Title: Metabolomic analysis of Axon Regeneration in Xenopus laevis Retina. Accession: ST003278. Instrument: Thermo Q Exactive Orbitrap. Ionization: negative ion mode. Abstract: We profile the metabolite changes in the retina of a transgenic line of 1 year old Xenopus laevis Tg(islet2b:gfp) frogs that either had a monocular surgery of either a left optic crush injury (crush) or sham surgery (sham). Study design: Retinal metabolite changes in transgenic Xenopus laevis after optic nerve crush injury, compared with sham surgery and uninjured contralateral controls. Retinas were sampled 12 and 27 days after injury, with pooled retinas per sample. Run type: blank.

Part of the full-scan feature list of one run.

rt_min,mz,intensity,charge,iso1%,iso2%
9.95,189.8572,1.7e3,-,-,-
9.95,181.8990,8.9e2,-,-,-
9.95,236.0866,5.5e2,-,-,-
9.95,156.9112,5.2e2,-,-,-
10.01,134.8637,8.6e4,-,-,-
10.01,155.8731,8.3e4,-,-,-
10.01,105.9591,2.1e4,-,-,-
10.01,176.8164,1.4e3,-,-,-
10.01,236.9788,8.3e2,-,-,-
10.01,172.8310,7.7e2,-,-,-
10.01,174.8276,6.8e2,-,-,-
10.01,170.8715,3.7e2,-,-,-
10.06,105.0180,3.9e4,1,3,-
10.06,80.9735,2.4e4,-,-,-
10.06,119.0337,1.7e4,-,-,-
10.06,82.9705,9.7e3,-,-,-
10.06,96.9587,2.4e3,-,-,-
10.06,94.9892,2.3e3,-,-,-
10.06,107.9925,2.0e3,-,-,-
10.06,84.9498,1.7e3,-,-,-
10.06,92.9267,1.2e3,-,-,-
10.06,96.9683,1.2e3,-,-,-
10.06,87.6860,8.7e2,-,-,-
10.06,186.1028,7.0e2,-,-,-
10.06,75.0073,6.3e2,-,-,-
10.06,87.6879,5.4e2,-,-,-
10.06,139.0059,5.2e2,-,-,-
10.06,262.9025,4.9e2,-,-,-
10.06,200.1186,3.8e2,-,-,-
10.08,112.9843,8.9e4,-,-,-
10.08,170.8699,1.1e4,-,-,-
10.08,204.9434,1.1e4,-,-,-
10.08,258.9156,3.3e3,-,-,-
10.08,191.9454,1.3e3,-,-,-
10.08,107.9549,1.3e3,-,-,-
10.08,188.9323,1.1e3,-,-,-
10.08,218.9628,1.1e3,-,-,-
10.08,294.9820,6.7e2,-,-,-
10.08,205.8390,5.9e2,-,-,-
10.08,126.9038,5.2e2,-,-,-
10.08,132.9528,2.7e2,-,-,-
10.11,789.1559,9.5e2,-,-,-
10.13,105.0180,2.1e4,-,-,-
10.13,206.9438,1.5e3,-,-,-
10.13,183.8474,6.7e2,-,-,-
10.13,362.9695,5.3e2,-,-,-
10.13,207.9180,3.9e2,-,-,-
10.18,160.8410,8.0e4,-,-,-
10.18,162.8380,7.4e4,-,-,-
10.18,134.8641,7.3e4,-,-,-
10.18,134.8648,4.6e4,-,-,-
10.18,174.9551,4.5e4,1,3,-
10.18,127.0000,1.7e4,-,-,-
10.18,180.9722,1.5e4,-,-,-
10.18,158.9775,1.3e4,1,14,-
10.18,172.8669,1.1e4,-,-,-
10.18,248.9601,8.7e3,-,-,-
10.18,189.9307,8.5e3,-,-,-
10.18,242.9431,7.4e3,-,-,-
10.18,164.9263,7.2e3,-,-,-
10.18,172.9932,7.0e3,-,-,-
10.18,180.8987,7.0e3,-,-,-
10.18,128.9584,6.2e3,-,-,-
10.18,158.8457,5.6e3,-,-,-
10.18,203.9465,5.2e3,-,-,-
10.18,256.9589,5.1e3,-,-,-
10.18,202.9867,5.0e3,-,-,-
10.18,146.9375,4.9e3,-,-,-
10.18,146.9648,4.8e3,-,-,-
10.18,218.9591,4.4e3,-,-,-
10.18,194.9879,4.3e3,-,-,-
10.18,126.8798,3.3e3,-,-,-
10.18,140.9849,3.3e3,-,-,-
10.18,262.9760,3.2e3,-,-,-
10.18,421.2264,3.2e3,-,-,-
10.18,128.8768,3.0e3,-,-,-
10.18,316.9477,2.8e3,-,-,-
10.18,187.8601,2.7e3,-,-,-
10.18,330.9634,2.6e3,-,-,-
10.18,170.9433,2.5e3,-,-,-
10.18,119.9457,2.3e3,-,-,-
10.18,141.0157,2.3e3,-,-,-
10.18,166.9233,2.1e3,-,-,-
10.18,187.0090,2.0e3,-,-,-
10.18,334.9019,1.8e3,-,-,-
10.18,172.8292,1.8e3,-,-,-
10.18,232.9143,1.8e3,-,-,-
10.18,148.9054,1.8e3,-,-,-
10.18,318.9294,1.7e3,-,-,-
10.18,171.8701,1.7e3,-,-,-
10.18,169.8730,1.6e3,-,-,-
10.18,324.9465,1.6e3,-,-,-
10.18,302.9520,1.2e3,-,-,-
10.18,325.1841,1.2e3,-,-,-
10.18,209.0036,1.2e3,-,-,-
10.18,130.9561,1.2e3,-,-,-
10.18,264.9342,1.1e3,-,-,-
10.18,217.9623,1.1e3,-,-,-
10.18,348.9174,9.3e2,-,-,-
10.18,326.9032,8.4e2,-,-,-
10.18,138.0185,7.7e2,-,-,-
10.18,197.9624,7.3e2,-,-,-
10.18,297.9587,7.1e2,-,-,-
10.18,230.7657,7.0e2,-,-,-
10.18,183.8887,5.5e2,-,-,-
10.18,257.7677,5.3e2,-,-,-
10.21,178.8795,4.1e4,-,-,-
10.21,157.8713,3.3e4,-,-,-
10.21,105.9591,2.2e4,-,-,-
10.21,159.8684,1.3e4,-,-,-
10.21,146.9072,2.7e3,-,-,-
10.21,168.8352,2.1e3,-,-,-
10.21,162.9022,1.1e3,-,-,-
10.24,87.6824,8.6e2,-,-,-
10.26,789.1740,6.8e2,-,-,-
10.31,179.8766,3.7e2,-,-,-
10.34,178.8795,4.0e4,-,-,-
10.34,162.8381,2.8e4,-,-,-
10.34,180.8777,1.7e4,-,-,-
10.34,173.0904,2.8e3,-,-,-
10.34,170.8323,2.1e3,-,-,-
10.34,182.8735,1.6e3,-,-,-
10.34,269.8112,9.0e2,-,-,-
10.34,114.9350,7.9e2,-,-,-
10.34,267.8130,7.8e2,-,-,-
10.34,253.7723,7.5e2,-,-,-
10.34,132.8639,7.2e2,-,-,-
10.34,529.6421,6.9e2,-,-,-
10.34,138.0185,4.8e2,-,-,-
10.36,105.0180,5.1e4,-,-,-
10.36,162.8381,3.3e4,-,-,-
10.36,160.8410,3.2e4,-,-,-
10.36,80.9735,2.6e4,-,-,-
10.36,119.0337,2.4e4,-,-,-
10.36,174.9552,2.3e4,-,-,-
10.36,188.9709,1.3e4,-,-,-
10.36,164.8351,1.0e4,-,-,-
10.36,190.9276,1.0e4,-,-,-
10.36,180.9722,9.5e3,-,-,-
10.36,82.9705,9.4e3,-,-,-
10.36,92.0057,8.8e3,-,-,-
10.36,170.8699,7.9e3,-,-,-
10.36,158.9775,6.7e3,1,14,-
10.36,102.9555,6.4e3,-,-,-
10.36,189.9307,4.8e3,-,-,-
10.36,128.9584,4.1e3,-,-,-
10.36,172.9932,3.8e3,-,-,-
10.36,129.9746,3.5e3,-,-,-
10.36,184.8857,3.5e3,-,-,-
10.36,203.9465,3.0e3,-,-,-
10.36,202.9867,2.9e3,-,-,-
10.36,93.0066,2.7e3,-,-,-
10.36,256.9590,2.6e3,-,-,-
10.36,158.8457,2.6e3,-,-,-
10.36,298.9428,2.5e3,-,-,-
10.36,94.9892,2.3e3,-,-,-
10.36,194.9145,2.2e3,-,-,-
10.36,113.9877,2.2e3,-,-,-
10.36,218.9592,2.2e3,-,-,-
10.36,96.9588,2.2e3,-,-,-
10.36,258.9156,2.1e3,-,-,-
10.36,107.9925,2.0e3,-,-,-
10.36,146.9648,2.0e3,-,-,-
10.36,186.8827,1.9e3,-,-,-
10.36,84.9498,1.9e3,-,-,-
10.36,170.9432,1.5e3,-,-,-
10.36,259.0009,1.3e3,-,-,-
10.36,142.9740,1.3e3,-,-,-
10.36,318.9293,1.2e3,-,-,-
10.36,196.9462,1.1e3,-,-,-
10.36,332.9452,9.6e2,-,-,-
10.36,169.8730,9.5e2,-,-,-
10.36,148.9486,8.2e2,-,-,-
10.36,217.9623,8.2e2,-,-,-
10.36,294.9820,4.3e2,-,-,-
10.36,156.8722,4.1e2,-,-,-
10.39,159.8679,6.6e3,-,-,-
10.39,121.9119,6.1e2,-,-,-
10.42,182.8958,1.2e3,-,-,-
10.42,344.9789,1.2e3,-,-,-
10.42,226.9655,9.9e2,-,-,-
10.42,87.6859,8.1e2,-,-,-
10.42,214.1344,5.2e2,-,-,-
10.42,384.9353,5.0e2,-,-,-
10.44,134.8647,3.3e4,-,-,-
10.44,159.8684,1.0e4,-,-,-
10.44,172.8669,4.4e3,-,-,-
10.44,248.9601,3.1e3,-,-,-
10.44,164.9263,2.6e3,-,-,-
10.44,168.8353,1.2e3,-,-,-
10.44,165.9020,7.9e2,-,-,-
10.44,87.6833,7.2e2,-,-,-
10.44,247.8095,5.6e2,-,-,-
10.44,287.0841,4.9e2,-,-,-
10.44,178.9481,4.5e2,-,-,-
10.44,156.9112,4.0e2,-,-,-
10.47,141.0158,1.4e3,-,-,-
10.47,130.9561,7.3e2,-,-,-
10.55,162.8381,3.1e4,-,-,-
10.55,172.9933,2.9e3,-,-,-
